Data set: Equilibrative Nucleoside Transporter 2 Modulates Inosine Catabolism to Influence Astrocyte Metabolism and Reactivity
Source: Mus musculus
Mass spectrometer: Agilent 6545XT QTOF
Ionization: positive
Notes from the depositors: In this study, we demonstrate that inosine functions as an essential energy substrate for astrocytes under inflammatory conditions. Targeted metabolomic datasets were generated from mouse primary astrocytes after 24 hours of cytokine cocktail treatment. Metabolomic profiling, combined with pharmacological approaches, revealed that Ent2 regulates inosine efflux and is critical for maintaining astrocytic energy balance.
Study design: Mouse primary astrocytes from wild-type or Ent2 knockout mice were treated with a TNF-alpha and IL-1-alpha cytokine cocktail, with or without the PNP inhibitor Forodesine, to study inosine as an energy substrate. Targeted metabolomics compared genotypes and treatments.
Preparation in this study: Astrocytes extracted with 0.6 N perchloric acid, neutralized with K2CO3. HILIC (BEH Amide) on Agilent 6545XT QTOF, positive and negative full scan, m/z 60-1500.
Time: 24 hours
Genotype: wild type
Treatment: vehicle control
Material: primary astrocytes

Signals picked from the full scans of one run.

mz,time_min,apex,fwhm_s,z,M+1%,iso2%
136.062,12.56,5.3e2,126,-,-,-
463.316,12.56,3.4e2,9,-,-,-
203.222,12.56,2.5e2,3,-,-,-
123.081,12.57,1.5e3,150,-,-,-
153.091,12.57,5.2e2,161,-,-,-
137.096,12.57,4.9e2,18,-,-,-
429.238,12.57,2.7e2,6,-,-,-
437.302,12.57,2.6e2,6,-,-,-
112.095,12.59,2.9e2,3,-,-,-
132.076,12.60,3.9e2,27,-,-,-
127.111,12.60,3.3e2,3,-,-,-
156.138,12.61,8.1e2,83,-,-,-
193.121,12.61,2.5e2,3,-,-,-
93.070,12.61,4.6e2,57,-,-,-
181.123,12.61,3.9e2,30,-,-,-
110.096,12.61,3.6e2,17,-,-,-
329.156,12.62,3.5e2,10,-,-,-
213.992,12.62,3.3e2,6,-,-,-
85.065,12.63,4.6e2,17,-,-,-
265.002,12.63,3.8e2,45,-,-,-
55.054,12.64,4.4e2,47,-,-,-
123.055,12.64,3.3e2,9,-,-,-
112.076,12.64,2.6e2,4,-,-,-
169.133,12.65,2.6e2,4,-,-,-
74.096,12.66,3.5e2,9,-,-,-
223.976,12.66,1.5e3,102,-,-,-
222.112,12.68,3.5e2,10,-,-,-
619.179,12.68,3.0e2,7,-,-,-
83.050,12.69,4.4e2,18,-,-,-
111.044,12.71,4.0e2,42,-,-,-
429.238,12.72,3.0e2,3,-,-,-
425.361,12.73,3.7e2,37,-,-,-
112.076,12.73,3.0e2,5,-,-,-
135.081,12.73,2.5e2,7,-,-,-
157.086,12.74,4.2e2,56,-,-,-
113.045,12.74,3.5e2,16,-,-,-
103.086,12.75,9.2e2,130,-,-,-
320.872,12.76,3.0e2,7,-,-,-
85.084,12.77,4.2e2,3,-,-,-
137.097,12.78,5.2e2,18,-,-,-
